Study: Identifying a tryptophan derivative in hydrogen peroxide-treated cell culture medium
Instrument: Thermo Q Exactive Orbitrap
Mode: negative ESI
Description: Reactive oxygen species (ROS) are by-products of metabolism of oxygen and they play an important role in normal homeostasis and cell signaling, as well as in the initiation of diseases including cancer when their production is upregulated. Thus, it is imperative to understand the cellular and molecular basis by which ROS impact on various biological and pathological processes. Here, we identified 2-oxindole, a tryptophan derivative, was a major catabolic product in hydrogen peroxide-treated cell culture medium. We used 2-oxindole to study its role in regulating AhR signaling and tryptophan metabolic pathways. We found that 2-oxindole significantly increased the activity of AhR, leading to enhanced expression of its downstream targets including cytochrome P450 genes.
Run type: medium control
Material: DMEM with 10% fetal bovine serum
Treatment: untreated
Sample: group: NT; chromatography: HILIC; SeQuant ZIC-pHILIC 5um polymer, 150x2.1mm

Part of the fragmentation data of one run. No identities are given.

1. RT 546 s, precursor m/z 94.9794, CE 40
<Mz>76.9689 94.9795</Mz>
<int>1000 461</int>

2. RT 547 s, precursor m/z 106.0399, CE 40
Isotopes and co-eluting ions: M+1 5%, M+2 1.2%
<Mz>55.8101 65.0133 71.2266 78.2937 83.7272 100.5638</Mz>
<int>114 1000 107 150 118 153</int>

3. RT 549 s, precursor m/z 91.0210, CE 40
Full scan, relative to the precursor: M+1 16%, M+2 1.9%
<Mz>59.9661 74.9895 75.9608 91.0211</Mz>
<int>331 1000 173 144</int>

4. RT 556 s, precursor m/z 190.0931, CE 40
<Mz>52.9833 75.0118 99.0535 127.0770 133.8829 140.9401 168.9088 172.0694 190.0930</Mz>
<int>128 202 137 240 163 130 138 612 1000</int>

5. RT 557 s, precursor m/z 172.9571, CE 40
<Mz>57.4188 78.2943 113.0171 154.9464 172.9570</Mz>
<int>46 48 41 1000 161</int>

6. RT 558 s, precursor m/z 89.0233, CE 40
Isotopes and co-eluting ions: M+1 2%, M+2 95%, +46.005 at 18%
<Mz>51.0787 53.0104 53.9369 60.0786 60.9799 66.9491 69.0965 71.0479 76.0787 80.0975</Mz>
<int>1000 878 906 884 977 958 903 997 986 966</int>

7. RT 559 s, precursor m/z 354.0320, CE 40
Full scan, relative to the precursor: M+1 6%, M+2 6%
<Mz>63.9962 75.0888 163.0721 186.9970 226.2560 226.2786 278.8990 279.3434</Mz>
<int>572 602 741 811 741 1000 656 704</int>

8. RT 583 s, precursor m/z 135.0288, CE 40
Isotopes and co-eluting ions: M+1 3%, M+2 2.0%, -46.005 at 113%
<Mz>75.0077 102.0617 115.8838 135.0287</Mz>
<int>1000 172 196 220</int>

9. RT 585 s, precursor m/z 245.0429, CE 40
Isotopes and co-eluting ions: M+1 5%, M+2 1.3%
<Mz>54.9318 70.1562 92.7311 105.1804 130.9481 218.5166</Mz>
<int>222 209 206 214 268 1000</int>

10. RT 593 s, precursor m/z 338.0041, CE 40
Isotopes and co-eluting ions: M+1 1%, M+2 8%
<Mz>63.3647 63.7459 85.5377 90.3834 103.4594 115.4444 152.8351 173.7957 216.7989 255.4802</Mz>
<int>108 102 106 123 111 138 103 133 1000 117</int>

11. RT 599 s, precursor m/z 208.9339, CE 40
<Mz>75.6524 115.4445 205.8968</Mz>
<int>905 895 1000</int>

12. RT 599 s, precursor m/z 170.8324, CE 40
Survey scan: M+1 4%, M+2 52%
<Mz>52.9221 57.5543 61.6445 83.9459 110.3218 170.8323</Mz>
<int>43 48 42 46 45 1000</int>

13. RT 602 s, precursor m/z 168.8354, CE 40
<Mz>65.9427 77.9857 115.8769 168.8354</Mz>
<int>54 52 69 1000</int>

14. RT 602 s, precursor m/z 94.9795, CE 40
<Mz>60.1956 63.7884 66.6339 70.3444 73.2604 77.5200 78.9662 84.2778</Mz>
<int>678 646 854 703 735 682 829 1000</int>

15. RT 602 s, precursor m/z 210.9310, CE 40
<Mz>51.5019 57.8442 78.2931 82.9713 91.5905 110.4738 115.4421 116.8525 133.8835 137.6063</Mz>
<int>596 733 1000 807 709 591 656 734 640 671</int>

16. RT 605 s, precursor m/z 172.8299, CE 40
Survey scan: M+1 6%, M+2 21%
<Mz>58.9997 62.2815 70.1303 72.4956 172.8300</Mz>
<int>47 46 48 46 1000</int>

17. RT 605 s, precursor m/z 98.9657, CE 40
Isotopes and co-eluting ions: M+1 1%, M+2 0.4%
<Mz>59.6560 85.6352</Mz>
<int>1000 962</int>

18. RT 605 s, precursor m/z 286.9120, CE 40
<Mz>60.0046 62.6769 80.6841 111.9813 123.3023 217.6140 274.7585 278.4098</Mz>
<int>129 191 141 128 136 1000 127 148</int>

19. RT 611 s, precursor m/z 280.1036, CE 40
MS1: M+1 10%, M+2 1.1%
<Mz>56.5679 59.2294 92.4930 100.5654 119.5835 207.6184 219.3211 219.3473 253.3029</Mz>
<int>404 387 361 430 374 393 1000 996 427</int>

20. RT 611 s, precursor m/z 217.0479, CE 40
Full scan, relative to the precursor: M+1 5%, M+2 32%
<Mz>61.9903 62.6799 72.7875 76.7072 93.7089 100.1421 112.7778 131.2313 201.8268</Mz>
<int>902 849 858 827 996 963 983 909 1000</int>

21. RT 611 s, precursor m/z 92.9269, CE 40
<Mz>50.3965 58.8205 65.6299 78.2946 92.9266</Mz>
<int>390 407 403 465 1000</int>

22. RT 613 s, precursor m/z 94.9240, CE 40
<Mz>76.9689 88.9708 94.9240</Mz>
<int>1000 60 99</int>

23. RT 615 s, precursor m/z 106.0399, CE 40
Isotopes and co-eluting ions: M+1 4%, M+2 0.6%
<Mz>73.5638 96.4443 106.0400</Mz>
<int>493 430 1000</int>

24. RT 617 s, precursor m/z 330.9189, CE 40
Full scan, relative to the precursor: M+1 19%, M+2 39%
<Mz>60.6329 75.3012 151.3499 157.1299 190.2548 216.8999 275.5261 279.3510 303.6074</Mz>
<int>129 116 142 161 134 1000 151 142 177</int>

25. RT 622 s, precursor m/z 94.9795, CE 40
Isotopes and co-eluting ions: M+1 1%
<Mz>55.6079 62.8020 75.2829 76.9689 94.9795</Mz>
<int>30 35 35 1000 535</int>

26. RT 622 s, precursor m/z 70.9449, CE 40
<Mz>58.2657</Mz>
<int>1000</int>

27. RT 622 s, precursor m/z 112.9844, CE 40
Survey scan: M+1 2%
<Mz>68.9946</Mz>
<int>1000</int>

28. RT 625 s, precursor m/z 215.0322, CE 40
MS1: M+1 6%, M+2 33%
<Mz>52.9680 108.1162 129.0232 144.0080</Mz>
<int>654 815 750 1000</int>

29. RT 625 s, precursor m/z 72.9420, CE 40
<Mz>51.3085 55.1533</Mz>
<int>1000 927</int>

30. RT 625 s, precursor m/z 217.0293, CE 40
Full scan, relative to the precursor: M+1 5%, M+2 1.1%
<Mz>63.4218 79.1392 79.9199 86.2742 90.1422 100.5658 107.0685 123.2439</Mz>
<int>873 830 802 776 838 1000 737 792</int>

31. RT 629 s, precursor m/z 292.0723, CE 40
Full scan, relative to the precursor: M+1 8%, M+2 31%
<Mz>128.9755 157.1356 209.7763 220.1170 220.1417 225.9410 279.3448 285.9003</Mz>
<int>473 436 374 695 1000 381 433 414</int>

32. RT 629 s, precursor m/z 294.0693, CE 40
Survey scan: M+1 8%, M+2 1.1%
<Mz>57.7638 59.5477 91.7531 97.4525 98.4597 168.0441 187.0069 217.4886</Mz>
<int>125 127 126 135 125 135 200 1000</int>

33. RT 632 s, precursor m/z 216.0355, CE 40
<Mz>63.8232 81.8184 96.9681 138.4642</Mz>
<int>1000 879 827 864</int>

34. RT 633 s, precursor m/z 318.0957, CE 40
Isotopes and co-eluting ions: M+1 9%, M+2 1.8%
<Mz>52.3881 59.7594 83.7720 115.4460 118.2110 134.4942 146.5912 184.4650 220.0941</Mz>
<int>290 311 274 347 328 261 315 301 1000</int>

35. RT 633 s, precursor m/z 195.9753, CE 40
<Mz>55.5861 59.8230 62.6781 70.3636 90.4533 124.7945 127.3117 158.6829 175.2540</Mz>
<int>734 776 960 776 876 854 762 887 1000</int>

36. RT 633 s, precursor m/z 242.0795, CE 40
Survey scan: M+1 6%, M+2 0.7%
<Mz>78.9579 152.9959 168.0420 242.0795</Mz>
<int>1000 166 432 748</int>

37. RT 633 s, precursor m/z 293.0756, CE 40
<Mz>113.1051 157.1336 186.9982 235.1793 279.3299 287.8440</Mz>
<int>896 1000 869 852 889 795</int>

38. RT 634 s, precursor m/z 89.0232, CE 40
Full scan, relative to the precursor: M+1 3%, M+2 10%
<Mz>54.2588 56.5673 61.5961 89.0234</Mz>
<int>304 341 274 1000</int>

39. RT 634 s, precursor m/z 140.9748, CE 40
<Mz>50.8972 51.9401 71.3642 77.9636 100.2404</Mz>
<int>1000 871 961 916 804</int>

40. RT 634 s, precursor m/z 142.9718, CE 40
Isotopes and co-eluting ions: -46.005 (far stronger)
<Mz>65.9625 67.5049 69.8351 75.8373 78.2940</Mz>
<int>669 728 1000 725 635</int>

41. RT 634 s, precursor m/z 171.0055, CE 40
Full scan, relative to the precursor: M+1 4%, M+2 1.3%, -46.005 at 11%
<Mz>50.8963 78.9579 100.5645 115.4427 155.2869 171.0058</Mz>
<int>62 1000 90 71 70 83</int>

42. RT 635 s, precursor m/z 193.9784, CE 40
<Mz>61.2403 70.9449 79.2251 83.6636 88.3885 97.4154 101.4874 103.5237 187.0042</Mz>
<int>628 1000 639 658 639 583 611 637 721</int>

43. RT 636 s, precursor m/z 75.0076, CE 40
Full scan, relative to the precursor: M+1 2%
<Mz>54.6782 56.5672 58.1474</Mz>
<int>929 1000 888</int>

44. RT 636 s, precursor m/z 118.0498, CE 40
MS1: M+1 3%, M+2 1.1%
<Mz>50.6342 51.6476 52.1084 52.6357 69.7667 72.0080 74.0236 81.6186 88.3189 118.0490</Mz>
<int>106 105 95 105 107 680 1000 109 108 121</int>

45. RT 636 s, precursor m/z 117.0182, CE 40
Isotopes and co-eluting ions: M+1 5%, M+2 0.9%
<Mz>50.3772 57.4918 68.2293 69.8370 73.0283 99.0076</Mz>
<int>164 168 179 207 1000 168</int>

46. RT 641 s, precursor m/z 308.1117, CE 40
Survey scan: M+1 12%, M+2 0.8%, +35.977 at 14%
<Mz>56.5681 58.6428 66.7351 75.3684 76.7137 96.7437 100.5673 131.1751 219.3169 284.3075</Mz>
<int>272 236 218 191 222 222 301 187 1000 195</int>

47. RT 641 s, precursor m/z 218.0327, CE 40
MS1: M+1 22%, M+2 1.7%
<Mz>56.9649 87.0421 138.1466 153.1357</Mz>
<int>825 919 1000 944</int>

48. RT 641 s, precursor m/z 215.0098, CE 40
<Mz>55.9222 56.5570 57.3127 83.5092 98.2035 133.8866 213.3345 215.0092</Mz>
<int>313 380 358 311 329 344 352 1000</int>

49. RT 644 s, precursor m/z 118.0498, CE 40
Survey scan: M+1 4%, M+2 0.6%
<Mz>50.4212 74.0235 75.0268</Mz>
<int>326 735 1000</int>

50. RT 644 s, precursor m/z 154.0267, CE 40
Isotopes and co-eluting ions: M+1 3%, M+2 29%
<Mz>58.5471 73.6670 75.8765 81.6271 88.3860 108.4318 118.0508 131.0976</Mz>
<int>856 831 819 843 1000 892 907 903</int>

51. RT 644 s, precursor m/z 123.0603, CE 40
<Mz>58.2198 66.6248 75.0118 77.0276 77.0356 86.2225 95.5149</Mz>
<int>252 242 665 1000 234 246 274</int>

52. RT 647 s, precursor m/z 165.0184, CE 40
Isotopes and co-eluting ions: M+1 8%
<Mz>73.0443 121.0284 157.1321 165.0194</Mz>
<int>79 1000 101 127</int>

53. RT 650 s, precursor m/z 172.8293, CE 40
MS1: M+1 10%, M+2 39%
<Mz>55.8411 58.8005 67.0631 73.3891 90.4862 172.8300</Mz>
<int>35 46 35 37 39 1000</int>

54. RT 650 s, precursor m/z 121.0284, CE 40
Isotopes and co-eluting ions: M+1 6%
<Mz>55.1805 57.9082 88.3841</Mz>
<int>642 758 1000</int>

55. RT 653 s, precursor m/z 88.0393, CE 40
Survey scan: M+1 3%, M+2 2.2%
<Mz>60.9987 88.0394</Mz>
<int>267 1000</int>

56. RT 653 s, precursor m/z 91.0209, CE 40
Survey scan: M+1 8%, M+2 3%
<Mz>54.9700 59.9660 74.9897 91.0203</Mz>
<int>119 231 1000 126</int>

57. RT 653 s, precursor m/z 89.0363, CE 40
<Mz>54.3555 66.7036 89.0362</Mz>
<int>254 263 1000</int>

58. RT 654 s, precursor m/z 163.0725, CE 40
<Mz>53.8974 100.0554 142.1459 145.0486 157.1282 163.0723</Mz>
<int>101 275 97 259 172 1000</int>

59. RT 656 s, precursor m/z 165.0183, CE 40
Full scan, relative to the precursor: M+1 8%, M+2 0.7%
<Mz>79.6118 79.9560 87.0545 93.3073 100.5653 102.4031 112.4805 115.4424 122.0316</Mz>
<int>183 230 220 169 152 162 170 190 1000</int>

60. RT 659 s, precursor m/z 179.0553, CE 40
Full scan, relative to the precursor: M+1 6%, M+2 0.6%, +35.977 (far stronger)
<Mz>66.0964 78.2971 93.2503 107.7627</Mz>
<int>910 1000 914 953</int>
